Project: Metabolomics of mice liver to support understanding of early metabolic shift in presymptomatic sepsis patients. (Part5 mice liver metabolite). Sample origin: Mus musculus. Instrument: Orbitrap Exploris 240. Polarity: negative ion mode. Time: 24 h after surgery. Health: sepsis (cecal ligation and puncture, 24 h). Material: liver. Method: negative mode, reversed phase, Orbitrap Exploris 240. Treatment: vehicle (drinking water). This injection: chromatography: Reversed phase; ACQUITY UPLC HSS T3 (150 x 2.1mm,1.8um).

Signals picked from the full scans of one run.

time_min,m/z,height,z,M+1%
10.25,507.876,4.4e4,-,-
10.25,455.786,4.2e4,-,-
10.25,89.941,3.2e4,-,-
10.26,145.924,1.8e5,-,-
10.26,130.937,1.7e5,-,-
10.26,212.911,1.7e5,-,-
10.26,134.895,1.7e5,-,-
10.26,102.932,1.7e5,-,-
10.26,338.874,1.6e5,-,-
10.26,183.856,1.5e5,-,-
10.26,515.823,1.5e5,-,-
10.26,241.914,1.3e5,-,-
10.26,83.931,9.8e4,-,-
10.26,121.904,8.8e4,-,-
10.26,201.867,8.4e4,-,-
10.26,132.923,8.0e4,-,-
10.26,350.858,6.2e4,-,-
10.26,527.807,6.1e4,-,-
10.26,597.790,5.5e4,-,-
10.26,162.934,5.2e4,-,-
10.26,312.836,5.1e4,-,-
10.26,342.825,4.6e4,-,-
10.26,251.915,4.2e4,-,-
10.26,124.891,4.0e4,-,-
10.26,230.905,3.8e4,-,-
10.26,766.696,3.6e4,-,-
10.26,466.834,3.6e4,-,-
10.26,557.814,3.5e4,-,-
10.26,517.779,3.4e4,-,-
10.26,550.800,3.3e4,-,-
10.26,131.944,3.3e4,-,-
10.28,175.962,6.5e4,-,-
10.28,102.942,3.3e4,-,-
10.28,657.717,3.2e4,-,-
10.29,756.741,3.6e4,-,-
10.30,507.835,3.3e4,-,-
10.30,444.182,3.3e4,-,-
10.32,102.934,8.4e4,-,-
10.32,357.922,4.5e4,-,-
10.32,474.781,4.5e4,-,-
10.32,218.868,4.0e4,-,-
10.33,174.951,3.6e4,-,-
10.33,266.896,3.4e4,-,-
10.33,327.906,3.4e4,-,-
10.33,256.921,3.2e4,-,-
10.34,209.918,4.7e4,-,-
10.34,426.829,4.4e4,-,-
10.35,257.920,4.0e4,-,-
10.35,372.901,3.2e4,-,-
10.36,219.951,1.2e5,-,-
10.36,417.849,4.3e4,-,-
10.36,654.806,3.9e4,-,-
10.36,483.792,3.6e4,-,-
10.36,181.907,3.3e4,-,-
10.38,102.934,7.2e4,-,-
10.38,458.862,5.3e4,-,-
10.38,171.947,3.8e4,-,-
10.39,149.004,4.1e4,-,-
10.39,384.874,4.0e4,-,-
10.40,624.754,5.5e4,-,-
10.40,564.331,4.1e4,-,-
10.41,480.811,5.0e4,-,-
10.41,166.994,3.6e4,-,-
10.41,464.164,3.2e4,-,-
10.42,223.901,1.2e5,-,-
10.42,690.749,4.3e4,-,-
10.42,544.819,3.5e4,-,-
10.43,102.934,9.0e4,-,-
10.43,100.953,4.1e4,-,-
10.43,187.889,3.9e4,-,-
10.43,576.863,3.7e4,-,-
10.43,403.849,3.6e4,-,-
10.44,228.897,3.7e4,-,-
10.44,355.849,3.4e4,-,-
10.44,347.841,3.2e4,-,-
10.45,219.951,1.0e5,-,-
10.45,348.839,3.4e4,-,-
10.46,199.887,5.0e4,-,-
10.46,330.899,3.8e4,-,-
10.47,186.853,3.6e4,-,-
10.48,102.933,8.7e4,-,-
10.48,372.900,4.6e4,-,-
10.48,308.864,4.5e4,-,-
10.48,309.857,3.8e4,-,-
10.50,214.879,3.9e4,-,-
10.51,223.901,1.1e5,-,-
10.51,162.934,3.5e4,-,-
10.51,117.000,3.5e4,-,-
10.52,515.823,1.5e5,-,-
10.52,241.914,1.2e5,-,-
10.52,597.790,7.2e4,-,-
10.52,262.858,6.2e4,-,-
10.52,165.894,5.9e4,-,-
10.52,142.929,5.8e4,-,-
10.52,251.915,4.2e4,-,-
10.52,678.797,4.1e4,-,-
10.52,482.811,3.9e4,-,-
10.52,611.718,3.8e4,-,-
10.52,321.872,3.5e4,-,-
10.52,407.879,3.4e4,-,-
10.52,131.944,3.4e4,-,-
10.52,89.941,3.3e4,-,-
10.53,206.855,5.3e4,-,-
10.53,233.890,4.8e4,-,-
10.53,327.906,3.9e4,-,-
10.53,274.960,3.9e4,-,-
10.53,553.876,3.5e4,-,-
10.53,488.778,3.2e4,-,-
10.54,250.884,4.2e4,-,-
10.54,191.946,3.8e4,-,-
10.55,130.984,4.0e4,-,-
10.56,223.901,1.0e5,-,-
10.56,102.933,7.4e4,-,-
10.56,349.903,4.9e4,-,-
10.56,184.890,4.1e4,-,-
10.56,468.816,3.9e4,-,-
10.56,159.887,3.6e4,-,-
10.56,538.802,3.5e4,-,-
10.56,324.908,3.2e4,-,-
10.57,582.881,3.9e4,-,-
10.58,219.951,1.0e5,-,-
10.58,738.767,5.0e4,-,-
10.58,343.893,3.9e4,-,-
10.59,469.285,1.6e5,1,23
10.59,518.831,3.8e4,-,-
10.59,460.856,3.4e4,-,-
10.61,186.934,3.6e4,-,-
10.62,261.881,3.9e4,-,-
10.62,306.908,3.8e4,-,-
10.62,114.949,3.7e4,-,-
10.62,550.800,3.3e4,-,-
10.63,398.887,3.6e4,-,-
10.63,539.825,3.4e4,-,-
10.63,437.814,3.2e4,-,-
10.64,451.808,3.6e4,-,-
10.65,426.103,5.9e4,-,-
10.65,155.897,3.9e4,-,-
10.65,157.863,3.9e4,-,-
10.65,428.101,3.6e4,-,-
10.66,219.951,1.1e5,-,-
10.66,463.890,3.9e4,-,-
10.67,187.098,3.8e4,-,-
10.68,793.691,4.9e4,-,-
10.68,285.853,4.1e4,-,-
10.68,293.179,3.6e4,-,-
10.68,89.941,3.5e4,-,-
10.68,221.842,3.4e4,-,-
10.69,344.864,3.5e4,-,-
10.69,535.807,3.2e4,-,-
10.70,513.311,9.8e4,-,-
10.70,346.864,4.9e4,-,-
10.70,209.919,4.3e4,-,-
10.71,390.872,3.8e4,-,-
10.71,276.896,3.7e4,-,-
10.73,384.874,4.4e4,-,-
10.73,672.780,4.2e4,-,-
10.73,579.813,4.0e4,-,-
10.74,178.904,3.6e4,-,-
10.75,83.931,8.7e4,-,-
10.75,136.906,4.5e4,-,-
10.75,350.858,4.2e4,-,-
10.75,114.949,3.8e4,-,-
10.75,418.846,3.5e4,-,-
10.76,539.826,3.5e4,-,-
10.76,669.750,3.2e4,-,-
10.77,198.932,5.7e4,-,-
10.77,120.908,3.5e4,-,-
10.78,358.841,5.0e4,-,-
10.78,218.868,3.5e4,-,-
10.79,321.211,8.8e4,-,-
10.79,102.934,8.5e4,-,-
10.79,256.868,4.3e4,-,-
10.79,149.004,3.8e4,-,-
10.79,204.974,3.5e4,-,-
10.79,616.768,3.4e4,-,-
10.79,611.717,3.4e4,-,-
10.79,147.935,3.4e4,-,-
10.79,454.135,3.3e4,-,-
10.79,189.940,3.3e4,-,-
10.79,318.799,3.2e4,-,-
10.80,257.920,3.9e4,-,-
10.80,778.711,3.3e4,-,-
10.81,251.938,4.4e4,-,-
10.81,624.755,4.3e4,-,-
10.81,494.817,3.4e4,-,-
10.81,238.859,3.3e4,-,-
10.82,515.823,1.3e5,-,-
10.82,406.862,9.3e4,-,-
10.82,527.808,7.8e4,-,-
10.82,597.790,6.3e4,-,-
10.82,350.858,5.1e4,-,-
10.82,182.902,4.2e4,-,-
10.82,176.949,4.1e4,-,-
10.82,561.865,4.0e4,-,-
10.82,276.896,3.3e4,-,-
10.84,557.337,6.3e4,-,-
10.84,262.858,5.2e4,-,-
10.84,319.890,3.7e4,-,-
10.84,348.839,3.7e4,-,-
10.84,690.749,3.2e4,-,-
